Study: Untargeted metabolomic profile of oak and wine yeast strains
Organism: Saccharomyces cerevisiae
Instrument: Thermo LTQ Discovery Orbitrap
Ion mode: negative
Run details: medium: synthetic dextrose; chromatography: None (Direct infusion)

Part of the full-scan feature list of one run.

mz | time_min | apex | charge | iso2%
72.870 | 0.22 | 6.5e4 | - | -
326.109 | 0.22 | 5.0e4 | - | -
270.849 | 0.22 | 4.3e4 | - | -
72.828 | 0.22 | 4.1e4 | - | -
452.900 | 0.22 | 3.6e4 | - | -
114.056 | 0.22 | 3.1e4 | - | -
184.986 | 0.22 | 3.0e4 | - | -
81.661 | 0.22 | 2.4e4 | - | -
655.827 | 0.22 | 3.9e5 | - | -
655.667 | 0.22 | 2.7e5 | - | -
655.514 | 0.22 | 1.9e5 | - | -
72.857 | 0.22 | 6.2e4 | - | -
280.985 | 0.22 | 5.4e4 | - | -
319.925 | 0.22 | 5.0e4 | - | -
116.072 | 0.22 | 4.8e4 | - | -
229.012 | 0.22 | 4.0e4 | - | -
314.979 | 0.23 | 2.6e5 | - | -
134.916 | 0.23 | 2.3e5 | - | -
131.083 | 0.23 | 1.8e5 | - | -
132.030 | 0.23 | 1.6e5 | - | -
206.937 | 0.23 | 1.1e5 | - | -
194.947 | 0.23 | 9.4e4 | - | -
232.902 | 0.23 | 4.9e4 | - | -
679.634 | 0.23 | 4.4e4 | - | -
180.060 | 0.23 | 4.0e4 | - | -
178.963 | 0.23 | 4.0e4 | - | -
72.904 | 0.23 | 3.8e4 | - | -
488.857 | 0.23 | 3.5e4 | - | -
344.033 | 0.23 | 3.2e4 | - | -
656.119 | 0.24 | 5.7e5 | - | -
277.033 | 0.24 | 4.7e5 | - | -
145.062 | 0.24 | 3.9e5 | - | -
174.089 | 0.24 | 1.5e5 | - | -
168.991 | 0.24 | 1.4e5 | - | -
325.125 | 0.24 | 1.4e5 | - | -
164.041 | 0.24 | 1.1e5 | - | -
163.980 | 0.24 | 7.5e4 | - | -
72.893 | 0.24 | 6.4e4 | - | -
164.083 | 0.24 | 4.5e4 | - | -
72.902 | 0.24 | 4.4e4 | - | -
334.925 | 0.24 | 4.0e4 | - | -
532.998 | 0.24 | 3.9e4 | - | -
412.956 | 0.24 | 3.2e4 | - | -
655.689 | 0.25 | 5.7e5 | - | -
655.540 | 0.25 | 1.7e5 | - | -
163.911 | 0.25 | 1.2e5 | - | -
655.239 | 0.25 | 7.4e4 | - | -
72.860 | 0.25 | 7.2e4 | - | -
163.859 | 0.25 | 3.1e4 | - | -
359.119 | 0.26 | 3.8e5 | 1 | -
655.647 | 0.26 | 3.1e5 | - | -
326.615 | 0.26 | 2.1e5 | - | -
163.949 | 0.26 | 1.3e5 | - | -
156.991 | 0.26 | 1.2e5 | - | -
163.943 | 0.26 | 1.1e5 | - | -
308.795 | 0.26 | 6.0e4 | - | -
376.944 | 0.26 | 5.8e4 | - | -
83.014 | 0.26 | 5.1e4 | - | -
289.033 | 0.26 | 4.2e4 | - | -
206.947 | 0.26 | 3.6e4 | - | -
183.018 | 0.26 | 3.4e4 | - | -
179.056 | 0.26 | 6.0e5 | - | -
397.075 | 0.26 | 8.1e4 | - | -
163.973 | 0.26 | 7.7e4 | - | -
163.991 | 0.26 | 6.3e4 | - | -
115.040 | 0.26 | 6.0e4 | - | -
174.077 | 0.26 | 3.8e4 | - | -
656.052 | 0.27 | 3.7e5 | - | -
655.857 | 0.27 | 3.4e5 | - | -
164.000 | 0.27 | 1.1e5 | - | -
261.002 | 0.27 | 3.0e4 | - | -
655.958 | 0.28 | 2.8e5 | - | -
184.002 | 0.28 | 1.1e5 | - | -
164.012 | 0.28 | 9.0e4 | - | -
72.897 | 0.28 | 6.8e4 | - | -
72.901 | 0.28 | 5.9e4 | - | -
164.034 | 0.28 | 5.9e4 | - | -
244.893 | 0.28 | 4.4e4 | - | -
164.056 | 0.28 | 4.0e4 | - | -
655.747 | 0.29 | 4.1e5 | - | -
217.012 | 0.29 | 1.1e5 | - | -
314.988 | 0.29 | 7.0e4 | - | -
234.872 | 0.29 | 4.4e4 | - | -
655.153 | 0.29 | 4.4e4 | - | -
212.044 | 0.29 | 2.7e4 | - | -
655.987 | 0.30 | 3.2e5 | - | -
367.105 | 0.30 | 2.1e5 | - | -
352.935 | 0.30 | 9.5e4 | - | -
131.035 | 0.30 | 6.0e4 | - | -
97.030 | 0.30 | 4.5e4 | - | -
254.968 | 0.30 | 4.1e4 | - | -
72.914 | 0.30 | 3.5e4 | - | -
326.610 | 0.30 | 2.2e5 | - | -
158.970 | 0.30 | 8.6e4 | - | -
485.873 | 0.30 | 4.7e4 | - | -
195.615 | 0.30 | 3.8e4 | - | -
72.906 | 0.30 | 3.8e4 | - | -
163.964 | 0.31 | 4.9e4 | - | -
164.023 | 0.31 | 4.1e4 | - | -
654.977 | 0.31 | 2.8e4 | - | -
164.066 | 0.31 | 2.1e4 | - | -
655.731 | 0.32 | 4.5e5 | 3 | -
655.915 | 0.32 | 3.8e5 | - | -
655.839 | 0.32 | 3.5e5 | - | -
656.210 | 0.32 | 1.5e5 | - | -
232.929 | 0.32 | 4.5e4 | - | -
699.656 | 0.33 | 4.0e4 | - | -
655.477 | 0.34 | 4.4e5 | - | -
655.190 | 0.34 | 1.7e5 | - | -
163.882 | 0.34 | 9.8e4 | - | -
163.853 | 0.34 | 8.4e4 | - | -
72.826 | 0.34 | 6.8e4 | - | -
163.927 | 0.34 | 6.5e4 | - | -
72.834 | 0.34 | 6.2e4 | - | -
163.891 | 0.35 | 9.0e4 | - | -
72.841 | 0.35 | 7.6e4 | - | -
163.987 | 0.35 | 5.1e4 | - | -
276.854 | 0.35 | 3.6e4 | - | -
190.892 | 0.35 | 3.4e4 | - | -
655.338 | 0.35 | 3.0e5 | - | -
655.231 | 0.35 | 2.3e5 | - | -
655.293 | 0.35 | 2.2e5 | - | -
655.083 | 0.35 | 9.4e4 | - | -
163.839 | 0.35 | 7.4e4 | - | -
163.886 | 0.35 | 7.3e4 | - | -
366.109 | 0.35 | 5.5e4 | - | -
72.825 | 0.35 | 5.3e4 | - | -
72.794 | 0.35 | 3.5e4 | - | -
326.617 | 0.36 | 1.8e5 | - | -
198.905 | 0.36 | 1.7e5 | - | -
115.017 | 0.36 | 1.6e5 | - | -
163.921 | 0.36 | 1.0e5 | - | -
163.960 | 0.36 | 8.8e4 | - | -
272.828 | 0.36 | 6.4e4 | - | -
190.883 | 0.36 | 6.2e4 | - | -
72.827 | 0.36 | 5.4e4 | - | -
196.362 | 0.36 | 4.4e4 | - | -
72.834 | 0.36 | 4.3e4 | - | -
654.884 | 0.36 | 4.0e4 | - | -
395.248 | 0.36 | 3.3e4 | - | -
655.883 | 0.37 | 2.3e5 | - | -
196.963 | 0.37 | 7.6e4 | - | -
72.822 | 0.37 | 5.2e4 | - | -
163.857 | 0.37 | 4.8e4 | - | -
93.035 | 0.37 | 4.1e4 | - | -
655.525 | 0.38 | 4.8e5 | - | -
655.430 | 0.38 | 2.3e5 | - | -
163.870 | 0.38 | 8.1e4 | - | -
72.832 | 0.38 | 7.4e4 | - | -
163.943 | 0.38 | 6.1e4 | - | -
72.830 | 0.38 | 5.5e4 | - | -
72.806 | 0.38 | 3.5e4 | - | -
368.108 | 0.38 | 3.3e4 | - | -
72.799 | 0.38 | 2.8e4 | - | -
655.269 | 0.39 | 1.9e5 | - | -
163.878 | 0.39 | 9.9e4 | - | -
336.817 | 0.39 | 9.6e4 | - | -
163.898 | 0.39 | 9.4e4 | - | -
163.874 | 0.39 | 8.7e4 | - | -
163.866 | 0.39 | 8.1e4 | - | -
72.836 | 0.39 | 5.6e4 | - | -
72.821 | 0.39 | 5.3e4 | - | -
785.447 | 0.39 | 4.7e4 | - | -
655.594 | 0.39 | 3.3e5 | - | -
655.306 | 0.39 | 2.5e5 | - | -
72.823 | 0.39 | 8.2e4 | - | -
154.916 | 0.39 | 8.2e4 | - | -
163.930 | 0.39 | 5.9e4 | - | -
256.854 | 0.39 | 3.6e4 | - | -
72.807 | 0.39 | 3.5e4 | - | -
655.371 | 0.40 | 6.6e5 | - | -
157.064 | 0.40 | 2.4e5 | - | -
655.250 | 0.40 | 2.3e5 | - | -
159.007 | 0.40 | 2.2e5 | - | -
163.845 | 0.40 | 1.1e5 | - | -
163.847 | 0.40 | 1.1e5 | - | -
116.960 | 0.40 | 1.0e5 | - | -
163.841 | 0.40 | 9.5e4 | - | -
173.105 | 0.40 | 7.8e4 | - | -
163.822 | 0.40 | 7.7e4 | - | -
72.819 | 0.40 | 6.3e4 | - | -
72.814 | 0.40 | 5.9e4 | - | -
72.829 | 0.40 | 5.4e4 | - | -
72.817 | 0.40 | 5.3e4 | - | -
211.060 | 0.40 | 5.0e4 | - | -
163.809 | 0.40 | 4.8e4 | - | -
163.852 | 0.40 | 4.2e4 | - | -
163.818 | 0.40 | 3.8e4 | - | -
72.804 | 0.40 | 3.4e4 | - | -
72.801 | 0.40 | 3.1e4 | - | -
81.653 | 0.40 | 3.1e4 | - | -
326.610 | 0.41 | 2.2e5 | - | -
656.169 | 0.42 | 1.2e5 | - | -
160.950 | 0.42 | 1.0e5 | - | -
163.942 | 0.42 | 9.0e4 | - | -
238.859 | 0.42 | 6.6e4 | - | -
72.852 | 0.42 | 6.3e4 | - | -
72.848 | 0.42 | 6.0e4 | - | -
182.931 | 0.42 | 5.5e4 | - | -
180.989 | 0.42 | 5.1e4 | - | -
138.942 | 0.42 | 5.1e4 | - | -
272.838 | 0.42 | 5.0e4 | - | -
276.854 | 0.42 | 4.3e4 | - | -
190.892 | 0.42 | 2.5e4 | - | -
236.861 | 0.43 | 3.4e5 | - | -
72.870 | 0.43 | 7.8e4 | - | -
164.023 | 0.43 | 4.7e4 | - | -
99.043 | 0.43 | 3.4e4 | - | -
220.887 | 0.43 | 1.5e5 | - | -
163.981 | 0.43 | 9.8e4 | - | -
163.972 | 0.43 | 9.4e4 | - | -
72.884 | 0.43 | 6.6e4 | - | -
320.843 | 0.43 | 5.1e4 | - | -
655.993 | 0.44 | 3.0e5 | - | -
656.145 | 0.44 | 1.5e5 | - | -
163.937 | 0.44 | 1.1e5 | - | -
163.956 | 0.44 | 6.6e4 | - | -
72.897 | 0.44 | 5.1e4 | - | -
72.887 | 0.44 | 4.6e4 | - | -
164.039 | 0.44 | 4.2e4 | - | -
119.108 | 0.44 | 3.5e4 | - | -
139.017 | 0.44 | 3.5e4 | - | -
655.460 | 0.45 | 3.3e5 | 3 | -
195.615 | 0.45 | 5.3e4 | - | -
655.867 | 0.46 | 4.0e5 | - | -
655.917 | 0.46 | 3.6e5 | - | -
163.952 | 0.46 | 1.0e5 | - | -
163.986 | 0.46 | 1.0e5 | - | -
104.044 | 0.46 | 3.8e4 | - | -
655.486 | 0.47 | 3.2e5 | - | -
326.588 | 0.47 | 1.8e5 | - | -
655.321 | 0.47 | 1.7e5 | - | -
163.860 | 0.47 | 7.0e4 | - | -
655.677 | 0.47 | 3.4e5 | - | -
655.517 | 0.47 | 2.0e5 | - | -
419.557 | 0.47 | 4.0e4 | - | -
72.835 | 0.47 | 3.7e4 | - | -
655.291 | 0.48 | 1.7e5 | - | -
163.854 | 0.48 | 5.7e4 | - | -
72.846 | 0.48 | 5.5e4 | - | -
326.580 | 0.48 | 4.9e4 | - | -
163.848 | 0.48 | 4.6e4 | - | -
72.817 | 0.48 | 4.5e4 | - | -
337.205 | 0.48 | 3.4e4 | - | -
655.624 | 0.49 | 3.7e5 | - | -
655.404 | 0.49 | 1.9e5 | - | -
655.345 | 0.49 | 1.4e5 | - | -
163.934 | 0.49 | 1.1e5 | - | -
159.088 | 0.49 | 4.2e4 | - | -
655.739 | 0.50 | 4.3e5 | - | -
326.621 | 0.50 | 2.0e5 | - | -
163.910 | 0.50 | 8.2e4 | - | -
72.885 | 0.50 | 5.7e4 | - | -
195.605 | 0.50 | 4.1e4 | - | -
263.150 | 0.50 | 2.7e4 | - | -
655.565 | 0.51 | 3.3e5 | - | -
72.858 | 0.51 | 7.5e4 | - | -
72.856 | 0.51 | 7.1e4 | - | -
164.016 | 0.51 | 5.5e4 | - | -
164.000 | 0.52 | 7.0e4 | - | -
164.013 | 0.52 | 6.4e4 | - | -
785.449 | 0.52 | 5.4e4 | - | -
164.023 | 0.52 | 4.5e4 | - | -
72.904 | 0.52 | 3.8e4 | - | -
655.764 | 0.53 | 4.2e5 | 3 | -
163.930 | 0.53 | 1.0e5 | - | -
72.818 | 0.53 | 3.1e4 | - | -
326.607 | 0.54 | 2.1e5 | - | -
195.615 | 0.54 | 5.2e4 | - | -
655.838 | 0.55 | 4.2e5 | - | -
655.055 | 0.55 | 9.6e4 | - | -
163.944 | 0.55 | 9.0e4 | - | -
131.035 | 0.55 | 3.6e4 | - | -
655.323 | 0.55 | 1.7e5 | - | -
163.913 | 0.55 | 1.0e5 | - | -
163.884 | 0.55 | 7.1e4 | - | -
655.121 | 0.55 | 6.6e4 | - | -
163.840 | 0.55 | 5.5e4 | - | -
163.903 | 0.55 | 5.3e4 | - | -
72.879 | 0.55 | 4.6e4 | - | -
72.826 | 0.55 | 4.3e4 | - | -
104.044 | 0.55 | 4.0e4 | - | -
137.028 | 0.55 | 3.4e4 | - | -
163.977 | 0.56 | 7.4e4 | - | -
395.247 | 0.56 | 3.8e4 | - | -
196.314 | 0.56 | 2.6e4 | - | -
655.941 | 0.57 | 3.1e5 | - | -
656.026 | 0.57 | 2.7e5 | - | -
326.602 | 0.57 | 2.0e5 | - | -
655.459 | 0.57 | 1.4e5 | - | -
656.157 | 0.57 | 1.3e5 | - | -
164.007 | 0.57 | 9.4e4 | - | -
72.893 | 0.58 | 5.3e4 | - | -
163.992 | 0.59 | 6.6e4 | - | -
656.071 | 0.59 | 3.6e5 | - | -
72.917 | 0.59 | 6.6e4 | - | -
72.913 | 0.59 | 6.1e4 | - | -
164.035 | 0.59 | 5.6e4 | - | -
72.890 | 0.59 | 4.8e4 | - | -
72.907 | 0.59 | 4.1e4 | - | -
656.281 | 0.60 | 3.0e5 | - | -
655.994 | 0.60 | 2.1e5 | - | -
72.896 | 0.60 | 6.1e4 | - | -
164.040 | 0.60 | 5.6e4 | - | -
656.518 | 0.60 | 5.1e4 | - | -
699.640 | 0.60 | 4.4e4 | - | -
174.909 | 0.60 | 2.6e4 | - | -
119.108 | 0.60 | 2.5e4 | - | -
326.622 | 0.61 | 1.7e5 | - | -
655.865 | 0.61 | 1.5e5 | - | -
655.895 | 0.62 | 3.5e5 | - | -
203.092 | 0.62 | 3.5e4 | - | -
81.654 | 0.62 | 2.1e4 | - | -
655.520 | 0.63 | 1.7e5 | - | -
163.906 | 0.63 | 8.1e4 | - | -
163.855 | 0.63 | 5.6e4 | - | -
72.810 | 0.63 | 2.5e4 | - | -
656.175 | 0.64 | 3.9e5 | - | -
656.262 | 0.64 | 2.2e5 | - | -
656.548 | 0.64 | 6.4e4 | - | -
655.492 | 0.64 | 1.7e5 | - | -
655.197 | 0.64 | 1.2e5 | - | -
655.370 | 0.64 | 1.1e5 | - | -
72.828 | 0.64 | 5.0e4 | - | -
104.044 | 0.64 | 2.5e4 | - | -
655.431 | 0.65 | 2.2e5 | - | -
72.817 | 0.65 | 4.1e4 | - | -
655.539 | 0.66 | 1.8e5 | - | -
72.837 | 0.66 | 3.6e4 | - | -
655.609 | 0.67 | 5.2e5 | 3 | -
655.554 | 0.67 | 3.3e5 | - | -
655.480 | 0.67 | 2.8e5 | - | -
163.903 | 0.67 | 1.2e5 | - | -
72.847 | 0.67 | 7.5e4 | - | -
163.870 | 0.67 | 6.1e4 | - | -
655.347 | 0.68 | 3.1e5 | - | -
326.607 | 0.68 | 1.8e5 | - | -
655.314 | 0.68 | 1.4e5 | - | -
163.939 | 0.68 | 1.0e5 | - | -
163.838 | 0.68 | 5.5e4 | - | -
326.646 | 0.68 | 4.6e4 | - | -
163.823 | 0.68 | 4.0e4 | - | -
137.028 | 0.68 | 3.5e4 | - | -
654.833 | 0.68 | 2.4e4 | - | -
656.041 | 0.69 | 3.4e5 | - | -
656.124 | 0.69 | 3.4e5 | - | -
656.339 | 0.69 | 1.2e5 | - | -
72.891 | 0.69 | 6.6e4 | - | -
72.905 | 0.69 | 6.5e4 | - | -
785.454 | 0.69 | 5.3e4 | - | -
72.897 | 0.69 | 5.2e4 | - | -
72.911 | 0.69 | 5.1e4 | - | -
72.855 | 0.71 | 6.3e4 | - | -
163.876 | 0.71 | 4.4e4 | - | -
655.388 | 0.72 | 2.0e5 | - | -
163.936 | 0.72 | 9.3e4 | - | -
654.910 | 0.72 | 4.9e4 | - | -
655.726 | 0.73 | 4.4e5 | - | -
